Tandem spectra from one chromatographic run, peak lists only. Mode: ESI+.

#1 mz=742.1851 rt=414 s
{"peaks": [[725.5347, 5], [725.5123, 5], [725.4891, 5], [725.4416, 4], [724.6055, 4], [627.5368, 69], [603.5306, 10], [601.5249, 100], [601.5015, 47], [600.5491, 13], [562.5464, 11], [561.5297, 32], [421.2613, 4], [341.3000, 10], [313.2821, 9], [287.2381, 6], [269.2299, 5], [265.2693, 17], [264.2645, 7], [184.0748, 7], [184.0635, 5]]}

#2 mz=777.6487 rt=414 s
{"peaks": [[759.5513, 11], [719.5782, 9], [636.5400, 87], [635.5309, 5], [592.5730, 19], [417.2959, 21], [416.2925, 20], [414.3066, 11], [413.3097, 6], [391.2801, 24], [390.2846, 37], [389.3031, 12], [389.2644, 5], [388.2908, 70], [387.2891, 54], [362.2788, 28], [361.2732, 28], [185.0750, 7], [184.0723, 100]]}

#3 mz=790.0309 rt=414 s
{"peaks": [[772.6270, 6], [610.5740, 8], [605.5493, 100], [604.5410, 5], [592.5617, 3], [186.0776, 11], [185.0760, 17], [184.0723, 51]]}

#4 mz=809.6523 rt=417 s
{"peaks": [[809.6494, 100], [791.6430, 1], [750.5098, 2], [626.5188, 1], [184.0722, 29]]}

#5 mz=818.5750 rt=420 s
{"peaks": [[760.5861, 49], [677.5514, 37], [633.5817, 100], [184.0726, 12]]}

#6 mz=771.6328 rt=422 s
{"peaks": [[630.5533, 100], [629.5474, 11], [628.5364, 7], [184.0733, 18]]}

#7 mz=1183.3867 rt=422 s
{"peaks": [[1183.3892, 100], [1178.0438, 12], [1177.7207, 14], [1177.3905, 3], [1173.7563, 13], [1173.2581, 22], [1139.7001, 11], [1139.3732, 7], [1124.2279, 6], [1123.7267, 12], [1121.0348, 5], [1120.6991, 62], [1120.3590, 48], [1087.6798, 15], [1087.3433, 13], [1050.6892, 9], [1050.1968, 18], [1014.5629, 6], [994.1670, 6], [993.6506, 15], [937.6031, 7], [937.1031, 17], [927.5390, 3], [888.0708, 5], [887.5662, 8], [831.5408, 4], [831.0302, 6], [826.4826, 5], [803.3871, 3], [716.3795, 4], [713.4023, 7], [614.3342, 9], [588.3139, 6], [402.2395, 4], [289.1506, 15], [190.0826, 3]]}

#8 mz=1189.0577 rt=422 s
{"peaks": [[1189.0625, 7], [1184.0603, 6], [1183.7202, 100], [1183.3846, 61], [1178.0498, 8], [1177.7064, 9], [1173.7745, 5], [1173.2581, 4], [1139.7024, 6], [1123.7316, 5], [1120.6982, 35], [1120.3669, 28], [1087.6716, 4], [1087.3325, 6], [1050.1947, 6], [1014.5604, 5], [994.1667, 4], [993.6505, 4], [937.1060, 6], [902.4714, 3], [614.3281, 4], [289.1501, 6]]}

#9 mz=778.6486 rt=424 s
{"peaks": [[720.5862, 98], [637.5538, 100], [605.5521, 5], [593.5699, 3], [581.5441, 4], [579.5285, 4], [480.3041, 4], [392.2836, 6], [391.3221, 18], [391.2783, 5], [390.2734, 10], [389.3002, 21], [388.2889, 21], [387.2881, 10], [339.2887, 6], [186.0774, 6], [185.0759, 8], [184.0722, 33]]}

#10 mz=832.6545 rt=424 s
{"peaks": [[774.6011, 100], [184.0723, 15]]}

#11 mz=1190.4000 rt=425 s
{"peaks": [[1190.3981, 13], [1185.0609, 35], [1184.7233, 100], [1184.3960, 9], [1179.0410, 5], [1175.2681, 5], [1124.7347, 6], [1124.2324, 3], [1122.0311, 12], [1121.7037, 38], [1121.3718, 6], [1088.6608, 6], [995.6639, 3], [995.1653, 5], [938.6108, 4], [289.1469, 5]]}

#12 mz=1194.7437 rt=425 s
{"peaks": [[1189.3995, 10], [1189.0437, 5], [1184.0643, 7], [1183.7212, 100], [1183.3848, 67], [1178.0498, 10], [1177.7206, 5], [1173.7803, 5], [1173.7517, 4], [1173.2603, 11], [1161.6376, 5], [1139.3674, 6], [1124.2169, 7], [1123.7372, 10], [1121.7102, 4], [1121.0182, 4], [1120.6921, 45], [1120.3646, 30], [1087.6667, 10], [1087.3584, 4], [1087.3257, 3], [1050.6925, 5], [1050.2072, 7], [1050.1672, 5], [1014.5582, 5], [996.5628, 3], [994.1562, 3], [993.6307, 4], [937.6094, 4], [937.1122, 9], [902.4681, 5], [887.5717, 4], [831.0310, 5], [803.4004, 4], [289.1485, 9], [259.1686, 5]]}

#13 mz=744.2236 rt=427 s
{"peaks": [[603.5346, 100], [184.0723, 18]]}

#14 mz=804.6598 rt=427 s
{"peaks": [[804.6494, 31], [746.6053, 100], [703.5471, 3], [184.0722, 13]]}

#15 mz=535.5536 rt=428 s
{"peaks": [[517.5178, 20], [505.5160, 6], [283.2811, 17], [282.2789, 14], [265.2719, 100], [264.2692, 93], [253.2724, 9], [252.2686, 9]]}

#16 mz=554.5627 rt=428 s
{"peaks": [[536.5306, 100], [534.5215, 3], [518.5196, 11], [506.5186, 3], [283.2821, 5], [266.2741, 22], [265.2717, 41], [264.2680, 25], [253.2716, 3]]}

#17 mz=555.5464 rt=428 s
{"peaks": [[555.5464, 20], [537.5345, 100], [535.5276, 7], [519.5282, 10], [284.2848, 4], [283.2804, 4], [267.2777, 7], [266.2732, 22], [265.2704, 33], [264.2694, 13], [253.2707, 3]]}

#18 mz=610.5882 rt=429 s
{"peaks": [[610.5860, 90], [592.5666, 100], [574.5534, 32], [562.5557, 9], [282.2811, 5], [264.2680, 32], [252.2679, 7], [59.0631, 13]]}

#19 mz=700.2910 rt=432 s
{"peaks": [[683.5705, 95], [665.5469, 31], [559.5115, 10], [559.4891, 81], [537.4849, 65], [390.2838, 40], [390.2632, 56], [362.2520, 23], [339.3017, 22], [337.3001, 22], [337.2781, 49], [337.2626, 7], [313.2753, 100], [311.2593, 61], [311.2466, 21], [309.2470, 43], [264.2698, 13], [184.0661, 11]]}

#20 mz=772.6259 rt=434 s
{"peaks": [[772.6219, 100], [754.6193, 56], [631.5576, 2], [610.5781, 2], [592.5665, 22], [576.5720, 2], [574.5557, 19], [562.5549, 4], [264.2687, 9], [184.0732, 17]]}

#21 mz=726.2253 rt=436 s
{"peaks": [[709.5150, 16], [708.5303, 8], [683.4934, 33], [585.5656, 7], [585.5302, 84], [584.5465, 4], [392.2914, 12], [390.2965, 9], [390.2778, 31], [388.2859, 9], [388.2598, 36], [388.2422, 19], [364.2573, 6], [363.2886, 34], [339.2922, 100], [337.2806, 20], [337.2610, 8], [335.2655, 16]]}

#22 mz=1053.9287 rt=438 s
{"peaks": [[1053.9287, 100], [788.6166, 3], [728.5584, 32], [390.2945, 2], [390.2727, 2], [339.2874, 6], [326.3771, 63]]}

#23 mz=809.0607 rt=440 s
{"peaks": [[749.5603, 7], [668.5811, 10], [653.5151, 3], [647.6255, 8], [647.6024, 9], [646.6088, 48], [646.5858, 15], [630.6168, 7], [630.5887, 3], [629.6369, 5], [629.6015, 14], [628.5944, 100], [627.5975, 29], [626.5980, 10], [626.5756, 4], [616.5806, 5], [580.5363, 5], [508.3624, 4], [266.2723, 10], [265.2882, 4], [265.2708, 26], [264.2664, 29], [262.2556, 9], [252.2672, 3], [184.0705, 14]]}

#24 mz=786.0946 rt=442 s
{"peaks": [[768.6479, 4], [767.6447, 10], [184.0729, 100], [125.0002, 3]]}

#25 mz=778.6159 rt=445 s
{"peaks": [[760.5649, 6], [637.5560, 60], [510.2984, 6], [418.3090, 8], [415.3184, 3], [392.2922, 45], [390.2755, 14], [389.3051, 34], [387.2896, 100], [361.2737, 10], [307.2970, 4], [184.0726, 3]]}

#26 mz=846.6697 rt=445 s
{"peaks": [[788.6149, 95], [705.5782, 10], [661.6111, 100], [184.0724, 10]]}

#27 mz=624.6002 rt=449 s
{"peaks": [[607.3956, 7], [606.5863, 100], [588.6021, 5], [588.5751, 29], [576.5863, 7], [576.5533, 3], [495.2582, 8], [353.2765, 8], [327.2567, 5], [282.2817, 5], [264.2675, 18], [250.2599, 7], [59.0634, 13]]}

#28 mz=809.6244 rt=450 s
{"peaks": [[791.6557, 100], [647.6157, 8], [629.6042, 52], [628.6016, 11], [613.6074, 4], [611.5948, 19], [610.5894, 4], [265.2708, 8], [264.2679, 12], [263.2550, 5], [262.2520, 8]]}

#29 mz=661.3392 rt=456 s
{"peaks": [[644.5328, 88], [643.5338, 4], [626.5201, 54], [362.2775, 22], [361.2743, 19], [340.2937, 96], [339.2906, 100], [313.2743, 3], [288.2402, 16], [287.2378, 20], [270.2285, 11], [269.2273, 12], [265.2564, 3], [204.1819, 4], [203.1801, 10]]}

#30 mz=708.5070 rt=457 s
{"peaks": [[708.5125, 100], [663.4539, 62], [607.3912, 29], [551.3292, 19], [495.2648, 17], [439.2017, 3]]}

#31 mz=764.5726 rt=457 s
{"peaks": [[764.5728, 100], [663.4532, 48], [607.3914, 15], [551.3281, 9], [495.2650, 7], [439.2022, 1], [184.0728, 2], [102.1284, 24]]}

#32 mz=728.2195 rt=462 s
{"peaks": [[710.5526, 4], [587.5387, 38], [462.2994, 7], [392.2928, 5], [390.2776, 47], [339.2887, 100], [337.2716, 4], [292.3057, 5]]}

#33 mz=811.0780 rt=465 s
{"peaks": [[792.6580, 6], [751.5743, 17], [649.6291, 24], [648.6288, 92], [632.6231, 6], [631.6189, 21], [630.6145, 100], [629.6088, 15], [628.6005, 9], [627.5840, 10], [618.6058, 6], [612.6046, 3], [282.2769, 4], [266.2727, 7], [265.2704, 17], [264.2668, 20], [184.0722, 18]]}

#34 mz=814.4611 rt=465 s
{"peaks": [[812.0848, 13], [796.6768, 26], [652.6215, 5], [185.0755, 40], [184.0731, 100], [125.0000, 7]]}

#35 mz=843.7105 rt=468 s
{"peaks": [[826.6749, 62], [808.6651, 100], [785.6713, 6], [767.6600, 23], [664.6220, 4], [646.6102, 33], [628.5983, 26], [616.6028, 4], [605.6060, 8], [264.2679, 5], [262.2519, 4], [185.0762, 6], [184.0724, 45]]}

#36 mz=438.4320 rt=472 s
{"peaks": [[438.4346, 100], [396.4222, 12], [378.4047, 3], [378.1293, 1], [368.3885, 5], [338.3810, 30], [310.3506, 3], [297.0947, 1], [282.3283, 1], [214.2218, 1]]}

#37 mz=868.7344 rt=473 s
{"peaks": [[868.7328, 100], [810.6812, 9], [792.6719, 33], [648.6295, 2], [630.6182, 14], [612.6022, 3], [264.2689, 4], [59.0630, 3]]}

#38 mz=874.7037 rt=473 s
{"peaks": [[816.6514, 100], [689.6441, 91], [184.0728, 10]]}

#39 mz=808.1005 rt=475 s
{"peaks": [[790.6525, 24], [667.6083, 26], [667.5826, 14], [646.6527, 6], [646.6029, 41], [630.6211, 19], [628.6009, 100], [616.6131, 21], [542.3627, 8], [499.3157, 4], [419.3680, 12], [419.3490, 48], [393.3401, 5], [393.2851, 4], [392.3009, 3], [390.2744, 25], [384.3834, 10], [292.3018, 3], [264.2660, 3], [262.2519, 25], [245.2279, 5], [184.0737, 10]]}

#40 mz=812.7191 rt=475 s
{"peaks": [[794.6762, 100], [753.5967, 3], [650.6371, 7], [632.6248, 37], [631.6220, 13], [630.6150, 6], [614.6135, 12], [613.6093, 4], [266.2740, 4], [265.2714, 11], [264.2681, 11]]}

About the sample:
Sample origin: Mus musculus
Study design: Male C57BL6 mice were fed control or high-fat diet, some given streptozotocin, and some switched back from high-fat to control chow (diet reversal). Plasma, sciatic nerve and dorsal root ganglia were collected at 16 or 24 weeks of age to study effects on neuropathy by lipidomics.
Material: sciatic nerve
Time: 24 weeks of age
Strain: C57BL/6
Treatment: high-fat diet, diet reversed to control
Data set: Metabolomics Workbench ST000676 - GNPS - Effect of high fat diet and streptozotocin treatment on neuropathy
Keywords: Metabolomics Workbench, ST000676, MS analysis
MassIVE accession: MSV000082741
